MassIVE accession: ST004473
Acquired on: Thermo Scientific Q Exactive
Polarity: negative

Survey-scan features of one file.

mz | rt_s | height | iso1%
76.012 | 582 | 4.4e4 | -
126.905 | 583 | 4.3e5 | -
131.138 | 583 | 2.4e5 | -
328.069 | 583 | 7.1e4 | -
310.042 | 583 | 6.5e4 | -
142.051 | 583 | 6.3e4 | -
307.047 | 583 | 5.3e4 | -
98.967 | 583 | 5.3e4 | -
199.134 | 583 | 4.9e4 | -
354.102 | 583 | 3.8e4 | -
131.071 | 585 | 9.9e4 | -
156.965 | 585 | 4.6e4 | -
111.009 | 585 | 3.8e4 | -
128.072 | 586 | 1.4e5 | -
146.046 | 586 | 5.1e4 | -
370.080 | 586 | 4.8e4 | -
211.134 | 586 | 3.9e4 | -
228.932 | 587 | 1.3e5 | -
175.984 | 587 | 8.0e4 | -
158.939 | 587 | 6.8e4 | -
92.975 | 587 | 6.7e4 | -
286.974 | 587 | 5.5e4 | -
130.066 | 587 | 4.6e4 | -
312.038 | 587 | 4.2e4 | -
175.996 | 587 | 4.1e4 | -
270.942 | 589 | 9.7e4 | -
176.983 | 589 | 6.1e4 | -
294.904 | 589 | 5.3e4 | -
121.944 | 589 | 4.6e4 | -
246.898 | 589 | 3.8e4 | -
160.935 | 589 | 3.7e4 | -
140.964 | 590 | 1.6e5 | -
133.050 | 590 | 1.4e5 | -
145.087 | 590 | 4.1e4 | -
141.071 | 592 | 1.6e5 | -
301.120 | 592 | 9.8e4 | -
99.009 | 592 | 6.6e4 | -
213.015 | 592 | 5.2e4 | -
328.984 | 592 | 4.3e4 | -
244.906 | 592 | 3.8e4 | -
105.038 | 593 | 3.6e5 | -
137.024 | 593 | 7.5e4 | -
270.039 | 595 | 5.9e4 | -
207.999 | 595 | 4.1e4 | -
263.012 | 595 | 3.7e4 | -
264.022 | 596 | 6.8e4 | -
294.001 | 596 | 6.1e4 | -
283.029 | 596 | 5.9e4 | -
217.105 | 596 | 4.4e4 | -
203.030 | 596 | 3.8e4 | -
359.973 | 596 | 3.7e4 | -
233.021 | 597 | 2.5e5 | -
140.963 | 597 | 1.6e5 | -
232.026 | 597 | 7.6e4 | -
149.043 | 599 | 1.3e5 | -
100.040 | 599 | 1.1e5 | -
176.983 | 599 | 4.7e4 | -
216.900 | 599 | 4.2e4 | -
158.989 | 599 | 4.0e4 | -
144.030 | 600 | 2.6e5 | 6
148.102 | 600 | 2.1e5 | -
319.077 | 600 | 1.5e5 | 14
324.006 | 600 | 1.5e5 | -
188.036 | 600 | 1.4e5 | -
206.002 | 600 | 1.2e5 | -
290.056 | 600 | 7.8e4 | -
222.012 | 600 | 7.1e4 | -
244.032 | 600 | 4.4e4 | -
202.026 | 602 | 2.2e5 | -
223.020 | 602 | 1.6e5 | -
126.020 | 602 | 1.2e5 | -
306.033 | 602 | 9.5e4 | -
299.006 | 602 | 8.2e4 | -
326.001 | 602 | 6.6e4 | -
149.041 | 602 | 6.2e4 | -
346.026 | 602 | 3.9e4 | -
105.989 | 603 | 3.7e5 | -
112.986 | 603 | 2.5e5 | -
141.070 | 603 | 1.7e5 | -
115.004 | 603 | 1.3e5 | -
94.005 | 603 | 9.3e4 | -
235.974 | 603 | 7.3e4 | -
147.987 | 605 | 1.8e5 | -
123.989 | 605 | 1.0e5 | -
179.035 | 605 | 4.0e4 | -
140.964 | 606 | 1.7e5 | -
220.996 | 606 | 8.6e4 | -
216.902 | 606 | 4.6e4 | -
188.939 | 607 | 1.3e5 | -
144.067 | 607 | 5.6e4 | -
322.967 | 607 | 4.3e4 | -
256.996 | 609 | 8.9e4 | -
222.915 | 609 | 4.8e4 | -
280.957 | 609 | 4.5e4 | -
380.164 | 610 | 1.0e5 | -
240.964 | 610 | 5.7e4 | -
197.082 | 610 | 5.6e4 | -
153.092 | 610 | 5.1e4 | -
155.108 | 610 | 5.1e4 | -
156.943 | 610 | 4.0e4 | -
